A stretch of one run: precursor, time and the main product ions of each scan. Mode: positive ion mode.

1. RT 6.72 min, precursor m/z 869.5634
86.0970=3,91.9332=3,131.0019=1,149.0128=2,
184.0735=10,323.2253=28,324.2312=3,341.2368=100,
342.2401=12,359.2473=30,360.2507=4,397.2626=27,
398.2689=4,415.2741=7,511.2563=55,512.2582=9,
529.2703=1,552.2863=2,755.5665=2,869.5549=3

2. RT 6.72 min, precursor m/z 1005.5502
86.0972=8,91.9272=2,91.9334=4,107.8433=2,
125.0004=4,184.0736=20,259.1707=2,341.2375=3,
359.2468=1,527.2624=3,647.5531=1,664.3177=2,
675.3798=1,691.3644=3,706.3614=3,733.3910=4,
748.4129=1,913.5024=1,969.5715=100,970.5746=49

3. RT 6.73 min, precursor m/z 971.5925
71.0739=2,86.0972=24,91.9270=2,91.9333=8,
125.0002=12,184.0737=100,185.0778=7,219.1758=5,
301.1794=2,335.1898=2,369.2098=4,443.2414=2,
595.4079=2,613.4154=9,677.3944=2,857.4417=2,
858.4591=5,869.5151=2,870.5296=2,886.5238=2,
896.5069=2,897.5125=20,898.5260=6,915.5314=2,
936.5493=2,938.5901=5,939.5963=3,971.5829=50

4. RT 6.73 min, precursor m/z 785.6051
57.0707=2,71.0863=2,81.0707=2,91.9293=8,
133.0350=14,143.0196=2,151.0458=2,161.0296=100,
162.0309=8,179.0405=4,184.0738=9,228.9447=3,
248.1068=2,341.2380=2,343.2698=9,361.2807=34,
362.2833=5,399.2959=53,400.2993=11,421.1700=2,
426.7607=4,427.2978=34,427.7629=5,428.2964=12,
665.5573=13,666.5599=2,739.5970=8,740.5970=4

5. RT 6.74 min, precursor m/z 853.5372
86.0972=5,91.9331=2,125.0002=1,131.0023=7,
135.0305=3,149.0125=14,153.0414=3,154.9424=2,
172.9528=2,184.0737=20,219.1754=2,228.9684=25,
246.9796=28,323.2276=8,341.2372=30,341.3075=2,
342.2393=3,359.2460=9,361.2796=5,397.2644=2,
399.2941=2,477.2198=2,495.2306=100,496.2336=15,
513.2359=2,678.5903=1,727.1408=2,853.5381=7

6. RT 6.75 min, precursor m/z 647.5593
55.9422=5,71.0865=6,71.9475=5,86.0972=13,
91.9282=14,91.9340=17,147.0808=11,184.0740=14,
242.8774=6,359.2447=8,400.2865=8,466.3441=7,
478.3278=8,647.5580=100

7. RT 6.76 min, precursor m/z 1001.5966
86.0972=4,125.0005=2,184.0737=13,188.0842=1,
203.1070=8,204.1107=1,259.1696=38,260.1729=8,
381.2970=3,643.2935=100,644.2971=21,684.3223=2,
927.5121=1

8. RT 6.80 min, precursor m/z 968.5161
71.0737=2,86.0972=22,87.1003=1,98.9847=2,
104.1075=2,125.0002=15,184.0737=100,185.0769=7,
198.0895=2,219.1013=2,259.1696=6,260.1731=2,
930.5325=1,931.5401=2,932.5425=3,933.5380=1,
968.5228=11

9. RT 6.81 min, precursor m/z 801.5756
56.9656=2,91.9322=1,112.9915=2,131.0016=3,
149.0127=2,177.0075=1,323.2255=28,324.2285=3,
341.2368=100,342.2402=12,359.2473=31,360.2524=4,
364.2527=2,367.2535=2,397.2636=7,415.2743=9,
443.2683=44,444.2720=7,489.3103=2,663.5255=5,
681.5326=4,755.5729=5

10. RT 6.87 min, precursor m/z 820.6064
59.0613=2,60.0817=2,86.0972=18,91.9308=5,
104.1076=2,125.0002=10,184.0738=100,185.0767=1,
198.1864=4,784.5873=5,785.5831=2,802.5983=8,
803.5916=2,820.6068=1

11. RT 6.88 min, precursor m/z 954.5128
71.0737=2,86.0973=22,91.9299=5,104.1076=2,
125.0002=13,184.0739=100,185.0773=6,515.2476=1,
698.5049=1,792.1081=1,954.5241=16

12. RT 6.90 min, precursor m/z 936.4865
71.0738=5,84.8958=1,86.0972=27,87.1007=1,
91.9317=10,98.9848=1,104.1074=2,125.0002=14,
172.2016=1,173.1024=1,184.0738=100,185.0770=7,
198.0897=2,292.8649=1,378.4339=1,491.4551=1,
900.5094=2,900.7471=1,936.4919=18

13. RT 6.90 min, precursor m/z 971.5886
86.0973=25,91.9298=6,125.0005=10,142.0206=1,
184.0738=100,184.8640=1,185.0778=3,205.0322=1,
219.1744=2,563.5363=1,794.2287=2,858.4484=2,
897.5126=14,898.5156=10,939.5842=2,971.5938=15

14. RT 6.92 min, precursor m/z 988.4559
86.0972=28,91.9315=10,104.1077=3,125.0002=16,
152.9698=2,161.0763=2,184.0739=100,185.0782=3,
232.0965=2,949.3069=2,978.4285=2,988.4458=22

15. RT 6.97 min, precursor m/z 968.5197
71.0735=1,86.0972=21,91.9314=3,104.1074=2,
125.0002=10,184.0737=100,185.0773=5,259.1690=2,
894.5630=1,930.5344=1,932.5369=3,968.5131=10

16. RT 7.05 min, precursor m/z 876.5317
86.0971=21,91.9305=2,91.9359=1,125.0003=10,
184.0738=100,185.0771=2,201.2140=1,272.0728=1,
310.7263=1,609.9753=2,642.8226=1,876.5260=13

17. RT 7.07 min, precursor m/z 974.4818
68.9034=1,71.0738=2,86.0971=27,91.9279=5,
91.9340=7,94.0138=1,98.1283=1,98.9843=1,
104.1080=1,125.0003=14,184.0738=100,184.7786=2,
185.0776=6,402.4175=1,406.9471=1,882.3698=2,
974.4891=13

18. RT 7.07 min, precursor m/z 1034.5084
72.9693=1,84.9226=1,86.0971=24,91.9301=2,
97.0719=1,104.1076=2,125.0001=16,156.1295=1,
184.0737=100,185.0771=6,262.8415=1,438.1744=1,
854.3115=1,968.5115=1,1034.5023=14

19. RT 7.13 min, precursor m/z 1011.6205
80.9468=2,86.0973=11,88.0989=2,91.9302=10,
123.1248=2,125.0005=5,184.0739=45,199.0971=2,
219.1747=35,865.0319=3,1011.6171=100

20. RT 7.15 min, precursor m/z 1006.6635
83.0499=16,86.0972=25,91.9300=25,107.0495=32,
125.0005=11,149.0599=13,163.1117=36,184.0738=100,
185.0769=9,219.1748=34,321.1350=20,377.1968=12,
415.1755=14,469.1851=10,471.2374=6,487.1993=10,
527.2988=3,543.2581=5,544.2629=3,599.3202=4,
619.2885=4,653.2605=5,675.3578=3,709.3221=20,
710.3248=5,765.3845=21,766.3846=5,821.4382=5

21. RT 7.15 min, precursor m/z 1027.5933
86.0971=29,91.9277=12,91.9342=11,125.0000=14,
129.0615=2,184.0738=100,185.0780=3,198.0884=2,
220.2126=2,342.4230=2,510.2364=2,873.3280=3,
1027.6006=50

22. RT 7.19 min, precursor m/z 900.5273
62.9660=2,78.9798=3,86.0971=18,91.9287=9,
91.9346=5,100.8829=3,125.0004=11,184.0737=100,
274.7209=3,675.4247=3,720.3823=3,900.5206=9

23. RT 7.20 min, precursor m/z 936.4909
71.0736=1,73.0296=2,81.0708=1,86.0972=31,
91.9306=5,98.9847=2,104.1079=1,108.0249=1,
125.0004=17,184.0738=100,185.0775=5,198.0889=1,
275.8722=1,360.2333=1,427.1753=1,507.4954=1,
543.5172=1,544.3512=1,656.5626=1,812.8569=1,
900.5021=2,936.4863=21

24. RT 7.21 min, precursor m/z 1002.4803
71.0737=2,72.8812=1,73.0291=2,86.0972=36,
91.9295=12,104.1078=2,125.0002=19,139.0158=2,
184.0738=100,185.0776=8,198.0898=7,212.9418=2,
328.9412=2,356.1634=2,596.2410=2,1002.4670=28

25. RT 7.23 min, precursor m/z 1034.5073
86.0972=23,87.1005=1,91.9300=11,98.9847=2,
104.1076=1,125.0002=14,157.8888=1,184.0738=100,
185.0772=5,405.8538=1,726.1409=1,760.5255=1,
853.4451=1,1034.5027=22

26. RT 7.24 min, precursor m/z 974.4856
71.0738=3,86.0972=25,91.9330=4,115.1151=1,
125.0006=14,178.0015=1,178.8030=1,184.0737=100,
185.0775=7,455.4873=1,488.7795=1,523.5737=1,
761.1285=2,974.4844=16

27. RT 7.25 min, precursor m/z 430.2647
58.9146=2,59.0612=15,85.0656=7,91.9289=10,
91.9342=5,158.0797=3,165.0914=3,213.1801=3,
241.1061=3,358.3087=100,358.3520=5,359.3120=25,
394.2879=10,430.2635=28

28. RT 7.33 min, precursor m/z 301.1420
81.9611=2,91.9322=9,92.1003=2,102.0923=3,
106.0659=12,206.2490=2,280.1429=2,301.1420=100

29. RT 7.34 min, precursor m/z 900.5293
79.8809=2,86.0971=24,90.0771=2,91.9319=4,
125.0002=13,149.8418=2,184.0736=100,185.0764=5,
216.9165=2,223.2582=2,236.2967=2,386.0955=2,
809.0055=3,900.5195=10

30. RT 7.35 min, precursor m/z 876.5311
86.0972=15,91.9308=4,125.0003=10,184.0738=100,
185.0771=2,876.5280=15

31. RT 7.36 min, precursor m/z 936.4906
71.0737=2,73.0290=1,86.0972=29,91.9292=6,
104.1080=2,125.0004=12,146.1064=1,184.0737=100,
185.0776=5,198.0895=1,336.6796=1,900.5232=2,
936.4916=19

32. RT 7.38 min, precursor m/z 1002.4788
86.0972=32,91.9287=12,91.9349=4,98.9846=2,
104.1078=2,125.0004=18,139.0156=2,184.0737=100,
185.0772=3,198.0894=7,306.2188=2,382.7135=2,
1002.4755=37

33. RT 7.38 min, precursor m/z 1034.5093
82.8959=1,86.0971=25,91.9269=3,91.9330=9,
98.9849=2,104.1077=2,125.0007=13,184.0738=100,
185.0776=6,244.8473=2,247.2206=2,259.1675=2,
354.9067=2,675.1035=2,1034.5101=19

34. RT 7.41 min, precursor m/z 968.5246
71.0736=2,86.0972=22,91.9308=6,98.9849=2,
104.1072=1,125.0002=14,184.0738=100,185.0771=5,
725.7656=1,845.7490=1,931.5289=1,932.5283=4,
968.5260=9

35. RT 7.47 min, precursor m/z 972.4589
71.0738=2,86.0972=22,91.9289=1,98.9846=1,
104.1075=1,125.0000=13,184.0737=100,185.0775=6,
471.4616=1,936.5012=3

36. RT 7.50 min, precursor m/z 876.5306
71.0735=1,86.0972=18,91.9281=1,104.1075=2,
125.0002=11,184.0738=100,185.0775=3,876.5305=13

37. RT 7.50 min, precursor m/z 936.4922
71.0738=2,86.0972=20,87.1004=1,91.9333=3,
104.1075=1,125.0001=12,184.0738=100,185.0766=6,
198.0893=1,878.5147=1,900.5052=2,936.4920=20

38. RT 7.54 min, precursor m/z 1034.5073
86.0972=24,91.9275=2,91.9331=3,104.1074=2,
125.0002=17,184.0738=100,185.0777=3,440.4393=1,
591.0832=1,633.4313=1,657.5675=1,764.7021=1,
898.5009=1,1034.5032=18

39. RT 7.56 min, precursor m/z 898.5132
75.0522=5,86.0972=50,91.9313=8,146.9817=6,
184.0734=100,194.9860=6,224.2468=5,237.2501=5,
273.7245=6,397.6754=7,400.4565=7,409.1692=6,
427.4290=8,611.4568=8,643.4912=56,644.4964=9,
898.5009=44

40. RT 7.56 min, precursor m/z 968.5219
71.0740=1,86.0972=23,91.9306=5,98.9847=1,
104.1073=1,125.0005=12,184.0496=1,184.0738=100,
185.0769=6,198.0907=1,932.5314=2,933.5445=1,
968.5209=10

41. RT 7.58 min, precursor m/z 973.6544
71.0737=1,86.0972=24,91.9285=6,91.9346=2,
98.9846=1,125.0000=11,184.0737=100,185.0780=6,
198.0905=1,938.5165=2

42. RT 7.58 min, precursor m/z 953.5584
86.0971=29,91.9281=3,91.9327=4,124.9998=14,
147.0018=2,181.0282=2,184.0737=100,185.0777=5,
198.0883=3,224.2105=2,302.9039=3,337.1323=2,
437.4644=2,457.4013=3,953.5497=56

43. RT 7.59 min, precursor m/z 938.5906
71.0738=2,77.9987=1,86.0972=26,98.9845=2,
104.1075=2,125.0003=12,172.0086=1,173.8112=1,
184.0495=1,184.0738=100,185.0771=5,203.1070=3,
219.1744=6,259.1695=7,320.2956=1,502.5864=1,
564.2109=1,700.9249=1,773.6630=1,909.3983=2

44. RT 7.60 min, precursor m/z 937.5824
86.0972=27,91.9325=6,104.1073=1,125.0002=17,
163.1113=1,184.0737=100,185.0774=6,203.1064=2,
219.1755=6,259.1691=9,508.5012=1,665.1516=1,
843.8210=1,878.5198=4,879.5231=1,901.5048=1,
937.5897=37

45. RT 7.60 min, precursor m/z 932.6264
86.0972=2,91.9299=5,125.0002=1,184.0738=14,
188.0833=2,203.1073=17,259.1487=2,259.1696=100,
260.1730=9

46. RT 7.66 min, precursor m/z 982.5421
86.0972=24,91.9292=6,125.0000=11,169.0351=1,
184.0738=100,185.0778=6,203.1069=2,240.1635=1,
248.9376=1,259.1694=10,497.4521=1,601.1315=1,
671.3605=1,982.5566=12

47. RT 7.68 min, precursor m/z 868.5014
60.9620=2,70.8869=2,86.0971=27,91.9297=9,
125.0005=14,184.0737=100,244.8051=2,341.9954=3,
868.5029=17

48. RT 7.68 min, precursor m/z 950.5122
71.0740=2,86.0972=32,91.9326=15,117.9476=2,
124.1349=2,125.0000=17,160.1868=2,184.0737=100,
185.0774=2,341.7153=2,950.5153=24

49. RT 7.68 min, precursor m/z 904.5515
71.0734=1,86.0971=21,91.9293=1,125.0002=10,
184.0738=100,185.0764=3,320.8188=1,904.5447=7

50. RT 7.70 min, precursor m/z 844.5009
59.0613=3,86.0971=16,91.9289=16,125.0005=5,
184.0738=100,254.1994=3,438.8524=3,844.4931=13

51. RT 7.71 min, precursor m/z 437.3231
71.0862=3,88.1124=4,91.9281=17,91.9343=12,
102.1284=100,182.9740=4,437.3255=59

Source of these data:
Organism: Homo sapiens
Mass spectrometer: Q-Exactive
Preparation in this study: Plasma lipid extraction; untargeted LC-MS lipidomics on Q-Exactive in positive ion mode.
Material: plasma
Method: positive mode LC-MS, Q-Exactive
Clinical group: early-stage lung cancer
Title: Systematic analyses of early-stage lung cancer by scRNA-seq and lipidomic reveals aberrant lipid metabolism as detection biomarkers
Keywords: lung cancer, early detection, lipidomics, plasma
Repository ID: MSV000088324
